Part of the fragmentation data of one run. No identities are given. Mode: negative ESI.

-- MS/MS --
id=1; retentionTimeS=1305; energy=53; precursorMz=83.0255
| m/z | интенсивность |
| --- | --- |
| 63.142 | 171 |
| 83.026 | 1000 |

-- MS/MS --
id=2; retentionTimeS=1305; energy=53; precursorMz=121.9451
| m/z | интенсивность |
| --- | --- |
| 53.370 | 109 |
| 61.988 | 1000 |
| 62.538 | 115 |
| 65.301 | 110 |
| 68.458 | 120 |
| 82.489 | 132 |
| 94.031 | 363 |
| 110.489 | 112 |
| 119.475 | 140 |

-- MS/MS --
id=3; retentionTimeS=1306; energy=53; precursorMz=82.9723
| m/z | интенсивность |
| --- | --- |
| 51.141 | 918 |
| 62.928 | 1000 |

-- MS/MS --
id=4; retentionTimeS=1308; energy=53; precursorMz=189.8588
| m/z | интенсивность |
| --- | --- |
| 61.988 | 1000 |
| 143.867 | 699 |
| 161.877 | 441 |
| 189.860 | 55 |

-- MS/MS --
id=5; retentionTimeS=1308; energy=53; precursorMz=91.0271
| m/z | интенсивность |
| --- | --- |
| 69.249 | 873 |
| 86.709 | 1000 |

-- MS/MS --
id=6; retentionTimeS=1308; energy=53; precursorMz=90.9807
| m/z | интенсивность |
| --- | --- |
| 58.526 | 927 |
| 75.478 | 1000 |

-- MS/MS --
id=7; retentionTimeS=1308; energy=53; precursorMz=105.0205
| m/z | интенсивность |
| --- | --- |
| 59.014 | 1000 |
| 84.889 | 107 |
| 91.992 | 196 |
| 105.019 | 112 |

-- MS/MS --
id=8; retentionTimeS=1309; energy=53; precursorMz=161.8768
| m/z | интенсивность |
| --- | --- |
| 54.539 | 400 |
| 69.122 | 543 |
| 69.749 | 455 |
| 81.241 | 458 |
| 84.649 | 561 |
| 88.436 | 484 |
| 91.989 | 539 |
| 123.275 | 594 |
| 143.866 | 1000 |
| 161.877 | 693 |

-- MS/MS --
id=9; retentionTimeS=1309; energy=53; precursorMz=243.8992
| m/z | интенсивность |
| --- | --- |
| 61.988 | 1000 |
| 91.993 | 261 |
| 207.765 | 206 |
| 221.999 | 208 |

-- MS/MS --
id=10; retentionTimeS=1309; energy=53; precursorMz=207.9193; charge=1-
| m/z | интенсивность |
| --- | --- |
| 61.988 | 1000 |
| 91.992 | 180 |
| 105.104 | 95 |
| 114.087 | 99 |
| 162.933 | 105 |

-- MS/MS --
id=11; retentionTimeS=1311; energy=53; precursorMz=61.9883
| m/z | интенсивность |
| --- | --- |
| 61.988 | 1000 |

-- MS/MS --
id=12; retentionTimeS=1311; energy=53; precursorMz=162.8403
| m/z | интенсивность |
| --- | --- |
| 61.988 | 428 |
| 69.863 | 53 |
| 74.425 | 80 |
| 102.638 | 55 |
| 107.524 | 56 |
| 116.280 | 62 |
| 118.703 | 57 |
| 152.110 | 63 |
| 162.841 | 1000 |

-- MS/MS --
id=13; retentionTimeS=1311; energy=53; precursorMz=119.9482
| m/z | интенсивность |
| --- | --- |
| 60.007 | 35 |
| 61.988 | 1000 |
| 86.049 | 35 |
| 91.990 | 55 |

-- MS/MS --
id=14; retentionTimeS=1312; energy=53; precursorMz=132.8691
| m/z | интенсивность |
| --- | --- |
| 68.996 | 554 |
| 71.014 | 129 |
| 91.991 | 107 |
| 112.986 | 130 |
| 132.869 | 1000 |

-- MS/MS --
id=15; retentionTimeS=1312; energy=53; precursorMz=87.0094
| m/z | интенсивность |
| --- | --- |
| 60.315 | 1000 |
| 79.551 | 977 |
| 80.381 | 939 |
| 82.122 | 986 |

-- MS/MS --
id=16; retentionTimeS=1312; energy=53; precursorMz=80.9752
| m/z | интенсивность |
| --- | --- |
| 53.400 | 753 |
| 56.615 | 782 |
| 57.698 | 900 |
| 59.098 | 771 |
| 64.256 | 997 |
| 73.858 | 1000 |

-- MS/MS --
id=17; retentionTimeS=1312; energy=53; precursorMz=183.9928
| m/z | интенсивность |
| --- | --- |
| 57.976 | 117 |
| 57.998 | 60 |
| 68.996 | 1000 |
| 69.999 | 376 |
| 112.987 | 66 |
| 113.991 | 140 |

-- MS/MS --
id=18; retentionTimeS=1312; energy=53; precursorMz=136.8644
| m/z | интенсивность |
| --- | --- |
| 54.936 | 195 |
| 62.903 | 241 |
| 74.037 | 236 |
| 77.042 | 219 |
| 86.893 | 243 |
| 93.035 | 458 |
| 136.864 | 1000 |

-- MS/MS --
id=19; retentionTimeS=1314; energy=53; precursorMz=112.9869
| m/z | интенсивность |
| --- | --- |
| 68.996 | 1000 |
| 112.987 | 34 |

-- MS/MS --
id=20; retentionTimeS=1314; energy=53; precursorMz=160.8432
| m/z | интенсивность |
| --- | --- |
| 71.755 | 39 |
| 71.797 | 42 |
| 124.110 | 47 |
| 160.843 | 1000 |

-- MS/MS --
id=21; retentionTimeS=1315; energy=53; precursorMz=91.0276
| m/z | интенсивность |
| --- | --- |
| 51.925 | 814 |
| 54.925 | 950 |
| 62.955 | 926 |
| 63.918 | 839 |
| 67.983 | 813 |
| 68.892 | 1000 |
| 70.878 | 779 |
| 75.898 | 875 |
| 82.052 | 807 |
| 87.900 | 915 |

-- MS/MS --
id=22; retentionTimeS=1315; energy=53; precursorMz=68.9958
| m/z | интенсивность |
| --- | --- |
| 52.000 | 1000 |
| 57.187 | 989 |
| 65.613 | 865 |

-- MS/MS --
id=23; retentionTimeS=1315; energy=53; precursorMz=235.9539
| m/z | интенсивность |
| --- | --- |
| 61.988 | 1000 |
| 62.922 | 39 |
| 91.994 | 46 |
| 93.999 | 41 |

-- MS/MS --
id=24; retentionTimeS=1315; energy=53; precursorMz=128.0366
| m/z | интенсивность |
| --- | --- |
| 91.991 | 547 |
| 110.861 | 272 |
| 114.879 | 250 |
| 128.037 | 1000 |

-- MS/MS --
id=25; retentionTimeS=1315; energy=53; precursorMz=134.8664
| m/z | интенсивность |
| --- | --- |
| 65.015 | 349 |
| 89.025 | 302 |
| 92.026 | 784 |
| 128.979 | 115 |
| 134.867 | 1000 |

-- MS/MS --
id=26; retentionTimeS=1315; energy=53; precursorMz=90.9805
| m/z | интенсивность |
| --- | --- |
| 53.028 | 1000 |
| 69.668 | 890 |
| 85.245 | 936 |

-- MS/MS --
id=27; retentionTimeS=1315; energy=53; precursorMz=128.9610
| m/z | интенсивность |
| --- | --- |
| 50.460 | 69 |
| 51.707 | 69 |
| 60.545 | 76 |
| 80.761 | 78 |
| 84.944 | 1000 |
| 86.262 | 100 |
| 89.612 | 79 |

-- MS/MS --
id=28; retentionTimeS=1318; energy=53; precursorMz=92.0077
| m/z | интенсивность |
| --- | --- |
| 52.617 | 880 |
| 53.207 | 787 |
| 53.890 | 792 |
| 56.507 | 1000 |
| 84.449 | 929 |
| 89.650 | 966 |

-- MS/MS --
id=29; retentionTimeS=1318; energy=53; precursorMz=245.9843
| m/z | интенсивность |
| --- | --- |
| 61.988 | 1000 |

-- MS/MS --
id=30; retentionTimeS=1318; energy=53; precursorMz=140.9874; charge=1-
| m/z | интенсивность |
| --- | --- |
| 77.081 | 860 |
| 96.567 | 1000 |
| 111.562 | 820 |
| 119.390 | 873 |

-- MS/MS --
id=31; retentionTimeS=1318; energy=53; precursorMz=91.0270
| m/z | интенсивность |
| --- | --- |
| 51.017 | 901 |
| 53.126 | 989 |
| 57.646 | 873 |
| 57.983 | 979 |
| 76.574 | 1000 |

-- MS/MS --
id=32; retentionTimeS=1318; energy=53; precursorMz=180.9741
| m/z | интенсивность |
| --- | --- |
| 75.085 | 356 |
| 83.076 | 394 |
| 91.993 | 518 |
| 92.921 | 1000 |
| 97.022 | 384 |

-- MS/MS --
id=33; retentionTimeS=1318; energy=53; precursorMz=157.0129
| m/z | интенсивность |
| --- | --- |
| 50.420 | 208 |
| 51.237 | 197 |
| 53.757 | 203 |
| 58.445 | 252 |
| 61.352 | 269 |
| 89.025 | 1000 |
| 91.990 | 470 |
| 147.842 | 277 |

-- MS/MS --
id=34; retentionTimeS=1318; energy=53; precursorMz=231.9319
| m/z | интенсивность |
| --- | --- |
| 61.988 | 1000 |
| 75.066 | 122 |
| 91.990 | 192 |
| 96.893 | 113 |
| 98.098 | 123 |
| 99.927 | 130 |
| 108.886 | 116 |
| 149.112 | 123 |
| 179.971 | 131 |

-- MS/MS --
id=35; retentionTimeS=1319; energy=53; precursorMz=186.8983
| m/z | интенсивность |
| --- | --- |
| 61.988 | 1000 |
| 91.994 | 116 |
| 122.896 | 365 |
| 138.081 | 94 |
| 141.832 | 99 |

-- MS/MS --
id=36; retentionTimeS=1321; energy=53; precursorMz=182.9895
| m/z | интенсивность |
| --- | --- |
| 68.996 | 1000 |
| 112.987 | 247 |

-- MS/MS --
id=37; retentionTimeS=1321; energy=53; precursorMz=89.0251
| m/z | интенсивность |
| --- | --- |
| 57.659 | 17 |
| 60.577 | 24 |
| 71.014 | 38 |
| 79.421 | 23 |
| 87.010 | 28 |
| 89.025 | 1000 |

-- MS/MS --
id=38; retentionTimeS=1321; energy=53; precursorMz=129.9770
| m/z | интенсивность |
| --- | --- |
| 61.988 | 1000 |
| 91.993 | 36 |

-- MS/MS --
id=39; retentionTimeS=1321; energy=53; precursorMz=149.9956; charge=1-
| m/z | интенсивность |
| --- | --- |
| 56.025 | 713 |
| 66.492 | 657 |
| 91.992 | 848 |
| 121.636 | 733 |
| 129.375 | 910 |
| 149.996 | 1000 |

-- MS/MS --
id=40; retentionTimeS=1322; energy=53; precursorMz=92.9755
| m/z | интенсивность |
| --- | --- |
| 51.846 | 823 |
| 55.197 | 753 |
| 68.811 | 926 |
| 84.043 | 1000 |
| 88.421 | 908 |

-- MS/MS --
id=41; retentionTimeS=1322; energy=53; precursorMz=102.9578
| m/z | интенсивность |
| --- | --- |
| 71.602 | 614 |
| 71.832 | 610 |
| 78.180 | 665 |
| 89.839 | 619 |
| 90.698 | 701 |
| 91.992 | 1000 |
| 100.687 | 719 |

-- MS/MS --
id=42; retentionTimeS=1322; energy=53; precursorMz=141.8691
| m/z | интенсивность |
| --- | --- |
| 73.926 | 712 |
| 91.990 | 1000 |
| 96.309 | 616 |

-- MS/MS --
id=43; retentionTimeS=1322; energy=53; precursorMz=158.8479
| m/z | интенсивность |
| --- | --- |
| 71.315 | 703 |
| 91.990 | 1000 |
| 121.946 | 778 |

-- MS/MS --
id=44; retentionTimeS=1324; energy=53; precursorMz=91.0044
| m/z | интенсивность |
| --- | --- |
| 54.292 | 700 |
| 58.066 | 1000 |
| 65.522 | 785 |

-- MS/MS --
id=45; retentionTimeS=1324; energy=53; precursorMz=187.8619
| m/z | интенсивность |
| --- | --- |
| 61.988 | 1000 |
| 141.869 | 664 |
| 159.880 | 420 |
| 187.862 | 61 |

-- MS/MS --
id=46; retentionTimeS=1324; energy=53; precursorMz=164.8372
| m/z | интенсивность |
| --- | --- |
| 78.959 | 335 |
| 79.908 | 115 |
| 96.961 | 137 |
| 164.837 | 1000 |

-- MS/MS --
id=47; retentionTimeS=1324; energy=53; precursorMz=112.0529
| m/z | интенсивность |
| --- | --- |
| 50.417 | 60 |
| 53.477 | 74 |
| 62.810 | 77 |
| 91.992 | 152 |
| 92.480 | 76 |
| 112.053 | 1000 |

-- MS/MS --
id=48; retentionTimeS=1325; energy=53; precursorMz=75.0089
| m/z | интенсивность |
| --- | --- |
| 54.349 | 76 |
| 75.009 | 1000 |

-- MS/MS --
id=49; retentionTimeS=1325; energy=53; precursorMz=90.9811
| m/z | интенсивность |
| --- | --- |
| 59.226 | 855 |
| 63.811 | 972 |
| 64.799 | 1000 |

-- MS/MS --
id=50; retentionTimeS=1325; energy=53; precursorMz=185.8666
| m/z | интенсивность |
| --- | --- |
| 57.976 | 187 |
| 61.988 | 1000 |
| 139.874 | 749 |
| 157.884 | 320 |

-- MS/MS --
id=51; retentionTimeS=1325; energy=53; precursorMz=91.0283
| m/z | интенсивность |
| --- | --- |
| 58.228 | 993 |
| 71.242 | 1000 |

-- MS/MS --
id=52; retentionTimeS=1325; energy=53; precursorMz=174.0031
| m/z | интенсивность |
| --- | --- |
| 61.988 | 1000 |
| 67.001 | 56 |
| 73.020 | 65 |
| 83.085 | 69 |
| 91.994 | 95 |

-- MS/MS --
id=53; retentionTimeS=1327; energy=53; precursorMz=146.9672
| m/z | интенсивность |
| --- | --- |
| 61.988 | 1000 |

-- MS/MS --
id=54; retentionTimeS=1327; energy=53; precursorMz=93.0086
| m/z | интенсивность |
| --- | --- |
| 56.039 | 689 |
| 65.015 | 1000 |
| 86.014 | 694 |
| 93.010 | 969 |

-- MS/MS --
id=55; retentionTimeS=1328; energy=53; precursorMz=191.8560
| m/z | интенсивность |
| --- | --- |
| 52.411 | 57 |
| 61.988 | 1000 |
| 63.324 | 48 |
| 64.861 | 53 |
| 84.640 | 62 |
| 131.696 | 66 |
| 145.863 | 407 |
| 162.299 | 58 |
| 163.874 | 255 |

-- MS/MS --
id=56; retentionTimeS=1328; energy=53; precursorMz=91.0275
| m/z | интенсивность |
| --- | --- |
| 50.032 | 865 |
| 61.140 | 905 |
| 66.194 | 1000 |
| 74.882 | 841 |

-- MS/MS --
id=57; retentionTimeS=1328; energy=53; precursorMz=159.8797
| m/z | интенсивность |
| --- | --- |
| 59.016 | 84 |
| 61.988 | 1000 |
| 64.955 | 97 |
| 69.887 | 99 |
| 91.990 | 114 |
| 109.893 | 112 |
| 141.870 | 625 |
| 159.880 | 407 |

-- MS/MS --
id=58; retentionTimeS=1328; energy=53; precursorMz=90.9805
| m/z | интенсивность |
| --- | --- |
| 53.723 | 798 |
| 65.830 | 823 |
| 67.578 | 958 |
| 67.756 | 810 |
| 78.607 | 761 |
| 89.363 | 1000 |

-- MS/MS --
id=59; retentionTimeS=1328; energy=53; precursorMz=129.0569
| m/z | интенсивность |
| --- | --- |
| 70.992 | 100 |
| 78.010 | 112 |
| 84.944 | 1000 |
| 87.065 | 111 |
| 91.987 | 112 |
| 91.993 | 144 |
| 101.025 | 106 |
| 110.954 | 127 |

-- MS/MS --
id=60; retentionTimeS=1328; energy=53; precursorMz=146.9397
| m/z | интенсивность |
| --- | --- |
| 61.988 | 1000 |

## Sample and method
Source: Mus musculus
MS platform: Thermo Q Exactive Orbitrap
Study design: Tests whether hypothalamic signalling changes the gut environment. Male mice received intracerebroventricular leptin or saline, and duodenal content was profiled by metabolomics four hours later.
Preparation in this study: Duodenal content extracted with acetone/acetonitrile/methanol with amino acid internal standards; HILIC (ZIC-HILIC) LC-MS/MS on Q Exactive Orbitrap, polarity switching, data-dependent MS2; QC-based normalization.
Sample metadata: material: duodenum intestinal content; treatment: intracerebroventricular leptin; dose: 3 µg per mouse; time: 4 h after injection
Study: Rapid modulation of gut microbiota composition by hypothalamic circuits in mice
